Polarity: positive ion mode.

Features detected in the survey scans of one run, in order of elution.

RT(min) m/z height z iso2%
17.77 393.319 8.7e1 - -
17.77 541.442 8.4e1 - -
17.77 433.348 7.9e1 - -
17.77 435.364 7.7e1 - -
17.77 611.511 7.6e1 - -
17.77 630.493 7.5e1 - -
17.77 462.388 6.8e1 - -
17.77 434.370 5.8e1 - -
17.77 761.596 5.2e1 - -
17.77 412.382 4.8e1 - -
17.77 438.384 1.2e2 - -
17.77 596.605 1.2e2 - -
17.77 539.520 1.0e2 - -
17.77 532.472 1.0e2 - -
17.77 558.486 9.9e1 - -
17.77 443.332 9.7e1 - -
17.77 610.187 7.0e1 - -
17.77 422.365 6.5e1 - -
17.77 729.592 6.4e1 - -
17.77 413.272 5.8e1 - -
17.77 500.418 5.8e1 - -
17.77 336.301 5.8e1 - -
17.77 405.323 5.7e1 - -
17.77 611.190 4.8e1 - -
17.77 904.730 4.6e1 - -
17.77 651.663 4.2e1 - -
17.77 331.205 3.2e1 - -
17.78 489.407 1.2e2 - -
17.78 499.405 1.1e2 - -
17.78 447.357 1.1e2 - -
17.78 701.571 1.1e2 - -
17.78 451.392 1.0e2 - -
17.78 516.441 7.7e1 - -
17.78 717.573 6.6e1 - -
17.78 460.367 5.7e1 - -
17.78 704.547 5.4e1 - -
17.78 381.320 4.7e1 - -
17.78 251.188 4.4e1 - -
17.79 429.313 1.1e2 - -
17.79 407.335 1.0e2 - -
17.79 431.333 9.1e1 - -
17.79 409.351 8.7e1 - -
17.79 523.854 4.6e1 - -
17.79 536.174 3.6e1 - -
17.80 644.610 1.1e2 - -
17.81 508.828 9.3e1 - -
17.81 720.601 8.4e1 - -
17.81 709.604 6.5e1 - -
17.82 108.965 7.0e1 - -
17.83 201.980 9.9e1 - -
17.83 314.884 9.5e1 - -
17.83 137.970 6.5e1 - -
17.84 187.965 4.2e1 - -
17.85 199.983 8.3e1 - -
17.86 102.017 5.4e1 - -
17.86 195.998 3.7e1 - -
17.87 289.856 1.0e2 - -
17.87 112.963 5.6e1 - -
17.87 282.911 4.2e1 - -
17.87 398.762 4.0e1 - -
17.87 127.967 3.7e1 - -
17.87 140.995 3.2e1 - -
17.88 121.960 1.1e2 - -
17.88 130.010 1.0e2 - -
17.88 326.882 5.6e1 - -
17.88 187.960 3.1e1 - -
17.88 494.808 3.8e1 - -
17.89 190.982 9.3e1 - -
17.89 277.864 9.2e1 - -
17.89 271.889 7.0e1 - -
17.89 152.957 4.9e1 - -
17.89 153.001 4.3e1 - -
17.89 312.888 4.2e1 - -
17.89 313.895 3.4e1 - -
17.90 275.888 1.1e2 - -
17.90 259.888 9.8e1 - -
17.90 183.989 7.5e1 - -
17.90 298.880 6.4e1 - -
17.90 263.868 6.3e1 - -
17.90 307.876 4.6e1 - -
17.90 262.869 4.4e1 - -
17.90 306.866 4.1e1 - -
17.90 129.956 3.9e1 - -
17.91 171.994 1.1e2 - -
17.91 194.980 4.6e1 - -
17.92 169.979 1.1e2 - -
17.92 254.860 7.3e1 - -
17.92 110.521 7.3e1 - -
17.92 146.979 5.6e1 - -
17.92 126.967 5.6e1 - -
17.93 247.943 6.4e1 - -
17.93 180.993 4.3e1 - -
17.94 260.877 4.8e1 - -
17.94 109.021 4.2e1 - -
17.94 272.891 3.2e1 - -
17.94 147.970 1.1e2 - -
17.94 525.716 3.0e1 - -
17.95 156.973 9.2e1 - -
17.95 200.998 6.1e1 - -
17.95 247.946 5.9e1 - -
17.96 297.884 1.1e2 - -
17.96 169.980 9.8e1 - -
17.96 285.852 4.7e1 - -
17.97 276.896 6.1e1 - -
17.97 153.001 5.0e1 - -
17.97 102.018 4.5e1 - -
17.99 138.997 6.5e1 - -
17.99 480.725 6.4e1 - -
17.99 288.892 5.9e1 - -
17.99 260.878 4.6e1 - -
17.99 296.871 4.4e1 - -
17.99 286.890 3.3e1 - -
17.99 143.043 3.0e1 - -
17.99 318.800 5.3e1 - -
17.99 176.974 3.4e1 - -
18.00 259.892 9.2e1 - -
18.00 285.890 6.8e1 - -
18.00 597.648 3.4e1 - -
18.00 201.002 3.4e1 - -
18.02 509.721 5.1e1 - -
18.02 481.722 4.1e1 - -
18.02 102.013 4.0e1 - -
18.02 199.991 3.3e1 - -
18.03 361.799 3.5e1 - -
18.04 408.790 1.1e2 - -
18.04 254.859 5.6e1 - -
18.04 102.507 2.9e1 - -
18.05 114.968 1.2e2 - -
18.05 301.893 2.9e1 - -
18.05 277.866 2.9e1 - -
18.06 115.968 7.3e1 - -
18.06 180.991 3.3e1 - -
18.06 272.893 2.9e1 - -
18.07 330.793 2.9e1 - -
18.08 143.961 7.2e1 - -
18.08 288.887 4.4e1 - -
18.08 180.994 3.0e1 - -
18.09 275.894 4.7e1 - -
18.09 140.960 4.3e1 - -
18.10 263.866 5.5e1 - -
18.11 241.887 2.8e1 - -
18.13 145.930 4.1e1 - -
18.13 169.976 3.5e1 - -
18.18 112.962 3.5e1 - -
18.25 153.950 2.8e1 - -
18.26 408.789 4.3e1 - -
18.31 263.869 3.2e1 - -
18.32 145.929 3.8e1 - -
18.32 408.788 3.0e1 - -
18.34 130.011 2.9e1 - -
18.37 145.955 3.0e1 - -
18.38 142.964 6.2e1 - -
18.42 135.945 3.3e1 - -
18.43 258.883 5.7e1 - -
18.43 145.935 4.6e1 - -
18.45 246.864 6.5e1 - -
18.48 139.966 5.1e1 - -
18.54 145.933 4.8e1 - -
18.55 246.868 4.5e1 - -
18.56 114.968 2.9e1 - -
18.59 163.944 2.9e1 - -
18.65 258.890 3.5e1 - -
18.69 186.959 3.3e1 - -
18.73 142.961 3.6e1 - -
18.75 246.866 3.1e1 - -
18.81 146.938 5.0e1 - -
18.88 100.933 2.9e1 - -
18.89 163.940 2.8e1 - -
18.90 146.939 4.9e1 - -
18.98 145.932 6.1e1 - -
18.98 142.963 2.9e1 - -
18.99 186.961 2.8e1 - -
19.00 163.945 2.8e1 - -
19.02 107.952 3.6e1 - -
19.03 128.951 5.9e1 - -
19.03 163.940 2.9e1 - -
19.09 146.940 4.9e1 - -
19.10 163.944 3.4e1 - -
19.12 106.993 3.1e1 - -
19.35 106.990 3.0e1 - -
